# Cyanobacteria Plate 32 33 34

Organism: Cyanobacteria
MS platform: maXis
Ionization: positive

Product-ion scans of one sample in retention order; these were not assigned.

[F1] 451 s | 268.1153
247.225 31
230.220 25
229.216 100
211.205 14
191.177 5
186.111 10
172.093 19
103.075 7

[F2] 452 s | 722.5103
722.508 100
303.173 11
285.251 17

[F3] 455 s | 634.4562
634.458 100
631.498 6

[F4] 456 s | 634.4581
634.459 100
632.518 5
632.480 4
437.236 4
329.173 3

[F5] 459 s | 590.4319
590.431 100
588.459 7
400.339 3
399.334 4
393.206 6
335.177 3
250.251 3
190.125 5
134.102 2

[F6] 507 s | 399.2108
399.210 100
296.297 7
254.096 8
150.093 5

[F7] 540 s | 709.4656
709.464 100
706.519 5
667.407 8
337.109 5

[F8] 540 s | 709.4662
709.466 100
707.513 1
706.520 3
705.517 2

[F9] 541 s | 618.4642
618.465 100
616.503 11
602.461 11
413.988 8
352.272 17
242.021 14

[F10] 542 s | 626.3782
626.379 63
624.507 5
606.583 4
335.156 11
334.164 20
333.160 100
186.115 4

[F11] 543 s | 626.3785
626.380 61
624.591 4
624.404 5
336.160 4
335.161 6
334.164 28
333.161 100
95.089 5

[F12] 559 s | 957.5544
957.554 100
707.341 7
706.336 6
705.353 10
656.327 6
655.328 21
612.470 11
493.280 9
360.265 8
310.242 10
309.239 29
247.166 6
235.212 5
202.166 7

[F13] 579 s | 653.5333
653.532 100
651.539 4
438.470 3
338.117 4

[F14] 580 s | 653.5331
653.533 100
651.490 1
651.449 1
438.477 1
199.058 1
190.122 1

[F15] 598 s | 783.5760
415.274 2
414.271 14
413.268 63
395.304 4
394.302 30
393.947 1
393.300 100
301.142 5
281.172 2
189.016 1

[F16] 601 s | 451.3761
451.377 17
449.285 2
435.285 3
414.268 14
413.268 100
189.019 2

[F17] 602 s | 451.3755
451.375 12
414.271 11
413.267 100
301.141 4

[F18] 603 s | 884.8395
610.266 25
609.272 62
608.262 26
592.261 10
591.259 25
559.230 10
549.248 19
536.236 12
531.240 11
496.571 12
495.568 44
495.302 26
494.564 100
413.263 11

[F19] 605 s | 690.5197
690.521 100
673.635 15
414.277 21
413.266 29
301.150 12

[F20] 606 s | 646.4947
646.496 100
644.441 3
643.549 4
437.502 5
414.270 3
413.266 10
301.141 5
256.102 6
255.103 6
254.101 70
194.076 5
189.017 3
173.099 7
172.096 43

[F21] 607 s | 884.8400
610.274 15
609.267 65
608.266 25
592.259 8
591.263 28
559.242 8
549.249 22
548.242 10
531.241 12
496.574 12
495.569 33
495.302 18
494.566 100
413.266 9

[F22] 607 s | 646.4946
646.495 100
643.569 4
415.278 6
413.266 19
301.133 5
255.104 13
254.099 87
186.111 8
173.097 6
172.097 68

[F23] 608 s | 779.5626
779.561 14
777.560 4
414.264 6
413.267 61
394.301 7
393.424 2
393.298 100
392.282 2
372.324 3
371.320 3
301.140 10
244.018 2
189.013 2
105.068 3

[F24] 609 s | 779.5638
779.563 15
777.574 6
467.373 4
414.266 6
413.265 61
413.213 3
394.302 6
393.297 100
391.289 2
301.144 4
281.171 3
242.020 2
149.027 4
129.055 3

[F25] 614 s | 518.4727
518.474 100
516.462 24
515.421 24
270.313 16
105.069 10

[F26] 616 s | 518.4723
518.470 100
516.427 24
516.353 33
515.418 54
125.081 20
124.088 33

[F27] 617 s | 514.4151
514.414 100
512.365 24
511.354 53
453.776 52
413.262 39
101.061 35

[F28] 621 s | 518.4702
518.469 100
441.294 26

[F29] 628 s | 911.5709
911.572 100
909.556 11
685.376 9
657.338 8
632.246 8
629.308 11
581.217 7
549.483 7
548.487 10
495.568 7
494.565 23
405.152 9
311.263 15
283.225 8

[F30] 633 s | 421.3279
421.329 100
419.373 5
419.316 9
293.180 6
275.161 6
167.037 5
150.025 14
149.025 38
127.146 5
